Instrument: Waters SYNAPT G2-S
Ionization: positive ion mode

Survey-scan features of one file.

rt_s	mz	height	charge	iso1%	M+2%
697	689.476	6.3e2	-	-	-
697	775.618	5.3e2	-	-	-
697	575.502	5.2e2	-	-	-
697	827.623	5.1e2	-	-	-
697	745.592	4.6e2	-	-	-
697	903.740	4.5e2	-	-	-
697	871.712	3.6e2	-	-	-
697	788.621	3.5e2	-	-	-
698	780.553	1.6e3	-	-	-
698	899.776	7.6e2	-	-	-
698	894.703	4.2e2	-	-	-
698	836.777	4.1e2	-	-	-
698	854.543	3.3e2	-	-	-
699	794.602	4.4e2	-	-	-
699	379.193	4.0e2	-	-	-
699	728.599	3.4e2	-	-	-
699	994.742	3.3e2	-	-	-
700	722.550	1.5e3	2	109	-
700	523.472	9.0e2	-	-	-
700	666.603	8.1e2	-	-	-
700	788.640	4.8e2	-	-	-
700	787.585	4.6e2	-	-	-
700	842.669	4.5e2	-	-	-
700	814.639	4.2e2	-	-	-
700	815.604	4.0e2	-	-	-
700	770.556	3.7e2	-	-	-
700	873.771	3.6e2	-	-	-
700	810.626	3.5e2	-	-	-
700	350.254	3.5e2	-	-	-
700	732.546	3.4e2	-	-	-
700	838.569	3.4e2	-	-	-
700	700.516	3.4e2	-	-	-
701	723.558	6.1e2	2	57	-
701	754.689	5.3e2	-	-	-
701	806.721	5.0e2	-	-	-
701	856.720	4.8e2	-	-	-
701	787.670	4.3e2	-	-	-
701	810.573	4.3e2	-	-	-
701	430.388	4.3e2	-	-	-
701	760.581	3.4e2	-	-	-
702	781.558	8.4e2	-	-	-
702	675.512	6.8e2	-	-	-
702	920.714	6.7e2	-	-	-
702	921.721	6.6e2	-	-	-
702	173.079	4.3e2	-	-	-
702	696.577	3.8e2	-	-	-
702	824.760	3.5e2	-	-	-
702	783.723	3.5e2	-	-	-
702	839.656	3.4e2	-	-	-
702	740.643	3.3e2	-	-	-
704	691.490	1.6e3	1	46	-
704	740.521	1.3e3	-	-	-
704	599.504	8.1e2	1	54	-
704	304.299	7.9e2	-	-	-
704	843.672	7.2e2	-	-	-
704	950.705	5.7e2	1	47	-
704	867.685	5.2e2	-	-	-
704	539.374	4.2e2	-	-	-
704	483.219	4.1e2	-	-	-
704	615.580	3.8e2	-	-	-
704	686.554	3.7e2	-	-	-
704	952.725	3.6e2	-	-	-
704	718.564	3.5e2	-	-	-
704	907.676	3.3e2	-	-	-
705	906.682	7.7e2	1	57	-
705	893.698	6.9e2	-	-	-
705	734.533	6.1e2	-	-	-
705	818.590	5.2e2	-	-	-
705	821.738	4.9e2	-	-	-
705	731.523	4.1e2	-	-	-
705	892.674	3.7e2	-	-	-
705	822.667	3.3e2	-	-	-
706	820.622	7.9e2	-	-	-
706	845.683	6.7e2	-	-	-
706	667.456	4.5e2	-	-	-
706	950.714	4.5e2	-	-	-
706	363.311	3.4e2	-	-	-
707	741.525	7.4e2	-	-	-
707	670.563	5.6e2	1	61	-
707	813.595	4.5e2	-	-	-
707	748.558	4.3e2	-	-	-
707	745.536	4.1e2	-	-	-
707	865.675	3.4e2	-	-	-
707	842.604	3.3e2	-	-	-
708	556.405	1.0e3	-	-	-
708	857.702	8.1e2	1	56	-
708	808.581	5.7e2	-	-	-
708	900.799	5.5e2	-	-	-
708	692.617	4.1e2	-	-	-
708	762.501	4.0e2	-	-	-
708	705.476	3.9e2	-	-	-
708	675.523	3.9e2	-	-	-
708	705.540	3.6e2	-	-	-
709	791.583	8.0e2	-	-	-
709	719.512	7.5e2	-	-	-
709	801.684	5.4e2	-	-	-
709	799.679	4.8e2	-	-	-
709	665.387	4.0e2	-	-	-
709	882.691	3.6e2	-	-	-
709	836.645	3.5e2	-	-	-
